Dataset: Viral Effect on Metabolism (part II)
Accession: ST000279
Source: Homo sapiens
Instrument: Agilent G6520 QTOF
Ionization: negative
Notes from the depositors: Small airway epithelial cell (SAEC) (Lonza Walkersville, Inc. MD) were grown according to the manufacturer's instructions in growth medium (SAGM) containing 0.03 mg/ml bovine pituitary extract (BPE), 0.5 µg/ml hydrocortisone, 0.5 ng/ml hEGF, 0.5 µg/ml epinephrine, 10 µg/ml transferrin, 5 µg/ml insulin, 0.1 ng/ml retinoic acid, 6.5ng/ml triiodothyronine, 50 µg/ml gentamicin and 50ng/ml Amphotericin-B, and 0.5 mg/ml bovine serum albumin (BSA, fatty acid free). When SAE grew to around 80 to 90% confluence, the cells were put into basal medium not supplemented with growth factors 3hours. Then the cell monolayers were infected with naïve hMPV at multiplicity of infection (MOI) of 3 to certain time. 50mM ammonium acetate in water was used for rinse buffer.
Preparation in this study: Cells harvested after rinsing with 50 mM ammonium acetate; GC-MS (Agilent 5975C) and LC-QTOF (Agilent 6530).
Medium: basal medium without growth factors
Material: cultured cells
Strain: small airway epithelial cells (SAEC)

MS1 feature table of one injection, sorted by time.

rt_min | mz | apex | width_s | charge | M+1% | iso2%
0.92 | 307.016 | 1.6e3 | 10 | - | - | -
0.92 | 316.063 | 1.2e3 | 60 | - | - | -
0.94 | 397.139 | 1.4e3 | 11 | - | - | -
0.94 | 289.118 | 1.2e3 | 16 | - | - | -
0.96 | 196.995 | 1.3e3 | 18 | - | - | -
0.97 | 262.074 | 1.9e3 | 31 | - | - | -
0.99 | 271.026 | 2.1e3 | 7 | - | - | -
0.99 | 156.951 | 1.4e3 | 53 | - | - | -
0.99 | 258.920 | 1.1e3 | 33 | - | - | -
1.01 | 330.984 | 2.6e3 | 7 | - | - | -
1.02 | 307.010 | 1.9e3 | 19 | - | - | -
1.02 | 262.076 | 1.7e3 | 6 | - | - | -
1.04 | 174.956 | 1.6e3 | 15 | - | - | -
1.04 | 347.010 | 1.2e3 | 8 | - | - | -
1.04 | 305.027 | 1.1e3 | 23 | - | - | -
1.06 | 244.984 | 1.1e3 | 26 | - | - | -
1.06 | 277.050 | 1.1e3 | 25 | - | - | -
1.07 | 263.102 | 1.6e3 | 25 | - | - | -
1.09 | 271.022 | 2.1e3 | 23 | - | - | -
1.09 | 235.042 | 1.2e3 | 6 | - | - | -
1.11 | 447.273 | 1.4e3 | 88 | - | - | -
1.11 | 208.934 | 1.3e3 | 94 | - | - | -
1.11 | 195.046 | 1.1e3 | 8 | - | - | -
1.16 | 186.974 | 1.4e3 | 75 | - | - | -
1.16 | 318.148 | 1.3e3 | 32 | - | - | -
1.17 | 307.014 | 2.0e3 | 21 | - | - | -
1.17 | 480.973 | 1.1e3 | 5 | - | - | -
1.21 | 195.041 | 1.2e3 | 20 | - | - | -
1.22 | 433.294 | 1.9e3 | 16 | - | - | -
1.24 | 312.989 | 1.2e3 | 24 | - | - | -
1.26 | 433.290 | 1.9e3 | 21 | - | - | -
1.26 | 197.000 | 1.4e3 | 9 | - | - | -
1.26 | 254.074 | 1.2e3 | 59 | - | - | -
1.27 | 235.046 | 1.1e3 | 14 | - | - | -
1.27 | 145.032 | 1.1e3 | 27 | - | - | -
1.29 | 291.101 | 1.9e3 | 74 | - | - | -
1.31 | 287.100 | 1.7e3 | 66 | - | - | -
1.31 | 416.267 | 1.6e3 | 95 | - | - | -
1.31 | 544.969 | 1.3e3 | 8 | - | - | -
1.32 | 443.087 | 1.1e3 | 23 | - | - | -
1.34 | 194.057 | 1.8e3 | 78 | - | - | -
1.36 | 261.057 | 2.2e3 | 93 | - | - | -
1.37 | 316.063 | 1.3e3 | 24 | - | - | -
1.39 | 480.969 | 1.3e3 | 42 | - | - | -
1.39 | 116.998 | 1.2e3 | 57 | - | - | -
1.41 | 289.078 | 1.5e3 | 9 | - | - | -
1.41 | 347.014 | 1.2e3 | 36 | - | - | -
1.42 | 257.046 | 1.6e3 | 43 | - | - | -
1.42 | 369.101 | 1.2e3 | 59 | - | - | -
1.44 | 235.000 | 1.2e3 | 101 | - | - | -
1.46 | 269.247 | 1.5e3 | 34 | - | - | -
1.51 | 248.052 | 2.0e3 | 51 | - | - | -
1.51 | 258.921 | 1.1e3 | 42 | - | - | -
1.52 | 271.022 | 1.9e3 | 14 | - | - | -
1.52 | 265.026 | 1.4e3 | 69 | - | - | -
1.54 | 234.048 | 2.1e3 | 83 | - | - | -
1.56 | 307.012 | 1.9e3 | 19 | - | - | -
1.57 | 276.051 | 1.5e3 | 10 | - | - | -
1.59 | 347.012 | 1.4e3 | 16 | - | - | -
1.61 | 235.043 | 1.4e3 | 19 | - | - | -
1.62 | 194.986 | 1.6e3 | 58 | - | - | -
1.64 | 269.043 | 2.0e3 | 64 | - | - | -
1.64 | 1041.042 | 1.4e3 | 17 | - | - | -
1.66 | 599.501 | 2.7e3 | 8 | 1 | 44 | -
1.66 | 601.513 | 2.2e3 | 8 | 1 | 29 | -
1.66 | 276.048 | 1.2e3 | 7 | - | - | -
1.67 | 180.992 | 3.1e3 | 80 | - | - | -
1.67 | 165.028 | 1.4e3 | 8 | - | - | -
1.67 | 597.515 | 1.3e3 | 6 | - | - | -
1.67 | 195.047 | 1.1e3 | 4 | - | - | -
1.67 | 546.458 | 1.1e3 | 7 | - | - | -
1.69 | 596.524 | 2.8e3 | 8 | - | - | -
1.69 | 330.982 | 2.6e3 | 24 | - | - | -
1.69 | 263.039 | 2.0e3 | 17 | - | - | -
1.69 | 598.535 | 1.6e3 | 7 | - | - | -
1.69 | 570.471 | 1.4e3 | 7 | - | - | -
1.69 | 534.487 | 1.2e3 | 8 | - | - | -
1.69 | 571.470 | 1.1e3 | 6 | - | - | -
1.69 | 213.186 | 1.1e3 | 47 | - | - | -
1.71 | 373.294 | 2.3e3 | 5 | - | - | -
1.71 | 401.324 | 2.1e3 | 4 | - | - | -
1.71 | 205.159 | 1.8e3 | 8 | - | - | -
1.71 | 242.175 | 1.6e3 | 7 | - | - | -
1.71 | 388.816 | 1.3e3 | 37 | - | - | -
1.72 | 341.302 | 1.6e3 | 6 | - | - | -
1.72 | 375.309 | 1.5e3 | 5 | - | - | -
1.72 | 285.262 | 1.1e3 | 22 | - | - | -
1.72 | 239.237 | 1.1e3 | 5 | - | - | -
1.74 | 315.286 | 3.0e3 | 17 | - | - | -
1.74 | 842.582 | 2.3e3 | 28 | - | - | -
1.74 | 223.027 | 1.8e3 | 6 | - | - | -
1.76 | 804.592 | 3.3e3 | 31 | - | - | -
1.76 | 777.577 | 2.2e3 | 30 | - | - | -
1.76 | 814.555 | 1.9e3 | 30 | 1 | 61 | -
1.77 | 781.477 | 3.0e3 | 5 | - | - | -
1.77 | 750.545 | 1.6e3 | 22 | - | - | -
1.77 | 588.337 | 1.4e3 | 7 | - | - | -
1.77 | 619.355 | 1.2e3 | 7 | - | - | -
1.79 | 489.294 | 3.4e3 | 12 | 1 | 51 | 52
1.79 | 263.098 | 3.0e3 | 4 | - | - | -
